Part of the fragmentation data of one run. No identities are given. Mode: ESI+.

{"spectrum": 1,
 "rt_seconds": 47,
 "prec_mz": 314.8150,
 "mz": [80.9479,87.0440,97.0285,111.0441,137.0599,164.9207,252.0888,270.0966,280.0847,298.0955],
 "height": [2,2,2,1,1,100,3,1,2,2]}

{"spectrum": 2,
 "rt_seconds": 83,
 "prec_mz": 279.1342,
 "mz": [99.0442,149.0235,202.1072,216.1232,233.0921,233.1287,243.1137,261.0893,261.1234,279.1359],
 "height": [4,18,4,3,3,4,3,5,13,100]}

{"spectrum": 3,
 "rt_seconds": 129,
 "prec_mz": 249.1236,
 "mz": [127.0755,176.1073,203.1182,204.1246,205.1337,221.1292,231.0796,231.1151,231.1516,249.1267],
 "height": [75,2,6,3,3,2,4,38,21,100]}

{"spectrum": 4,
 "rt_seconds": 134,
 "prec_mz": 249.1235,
 "mz": [127.0755,172.0970,203.1181,204.1246,205.1344,216.0898,231.0801,231.1155,231.1519,249.1269],
 "height": [84,2,7,2,2,2,3,41,29,100]}

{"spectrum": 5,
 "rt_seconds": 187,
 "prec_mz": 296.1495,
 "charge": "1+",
 "mz": [149.0964,165.0912,191.1068,192.1019,208.1333,238.1076,250.1440,278.1028,279.1329,296.1522],
 "height": [16,16,10,9,11,10,28,9,9,100]}

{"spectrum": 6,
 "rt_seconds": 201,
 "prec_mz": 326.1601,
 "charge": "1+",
 "mz": [88.0395,94.0652,95.0856,140.0707,266.1390,280.1547,308.1139,308.1498,309.1397,326.1568],
 "height": [26,9,13,11,17,80,14,13,19,100]}

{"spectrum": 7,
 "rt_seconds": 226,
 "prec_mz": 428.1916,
 "mz": [184.0734,329.1386,347.1123,347.1498,365.1237,375.1064,375.1447,393.1177,393.1557,411.1219],
 "height": [70,50,64,45,48,59,67,100,71,60]}

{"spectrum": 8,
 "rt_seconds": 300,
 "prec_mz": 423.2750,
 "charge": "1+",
 "mz": [80.0547,87.0443,89.0598,102.0676,124.0809,133.0860,155.0990,177.1124,199.1256,221.1384],
 "height": [11,11,100,12,6,57,6,21,7,6]}

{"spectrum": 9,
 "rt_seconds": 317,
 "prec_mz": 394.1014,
 "mz": [96.0809,285.1495,311.0280,313.1445,331.1555,341.1395,359.1119,359.1504,377.1614,394.1024],
 "height": [100,5,10,10,9,10,5,21,22,55]}

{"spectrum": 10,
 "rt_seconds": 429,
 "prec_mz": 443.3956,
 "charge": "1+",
 "mz": [170.1540,339.3008,443.3956],
 "height": [100,50,11]}

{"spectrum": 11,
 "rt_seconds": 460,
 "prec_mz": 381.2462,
 "mz": [79.0545,81.0701,93.0700,95.0857,105.0700,121.1012,177.1276,346.1734,364.1831,381.2467],
 "height": [9,12,15,13,12,13,12,12,11,100]}

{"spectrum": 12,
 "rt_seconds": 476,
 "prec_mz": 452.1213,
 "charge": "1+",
 "mz": [136.1119,138.1279,288.2325,290.2479,324.2088,389.1949,416.1443,417.1866,435.1965,452.1214],
 "height": [3,100,6,25,4,3,5,5,4,99]}

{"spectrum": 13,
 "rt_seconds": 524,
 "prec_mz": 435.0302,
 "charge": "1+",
 "mz": [229.0862,235.0967,247.0966,257.0811,261.1122,262.1201,275.0915,290.1152,293.1018,308.1257],
 "height": [7,100,16,12,6,7,11,14,9,14]}

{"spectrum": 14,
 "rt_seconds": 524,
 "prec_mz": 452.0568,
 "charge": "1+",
 "mz": [235.0967,247.0966,257.0812,261.1123,262.1201,275.0914,290.1151,293.1018,308.1255,435.0298],
 "height": [100,14,15,8,9,13,24,8,32,15]}

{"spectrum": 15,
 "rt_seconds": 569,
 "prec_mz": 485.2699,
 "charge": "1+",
 "mz": [81.0701,85.1013,95.0856,109.1012,139.0155,177.0311,213.0522,285.2425,405.2401,485.2701],
 "height": [4,4,7,4,38,5,6,100,14,4]}

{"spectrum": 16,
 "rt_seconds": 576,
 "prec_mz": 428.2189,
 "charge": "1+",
 "mz": [233.1166,234.1250,252.1353,273.0528,288.0748,289.0828,316.0939,372.1566,379.0398,428.2191],
 "height": [1,3,1,6,3,4,10,22,2,100]}

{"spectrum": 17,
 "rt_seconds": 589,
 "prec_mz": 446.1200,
 "mz": [95.0856,144.1020,162.1128,200.1283,236.1494,285.2424,341.2690,384.3468,428.3373,446.1201],
 "height": [2,13,2,2,100,2,1,1,39,14]}

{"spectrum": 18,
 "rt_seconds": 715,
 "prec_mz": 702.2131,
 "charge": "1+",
 "mz": [91.0575,167.0558,223.0639,225.0431,285.0099,299.0622,355.0702,359.0291,371.1018,429.0888],
 "height": [58,19,40,31,56,59,100,65,34,34]}

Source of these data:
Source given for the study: Ocean Environmental Samples
Instrument: Q Exactive
Run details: method: Q Exactive LC-MS
Data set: 220420 PlumesBlooms EnvMetabOrbi
Accession: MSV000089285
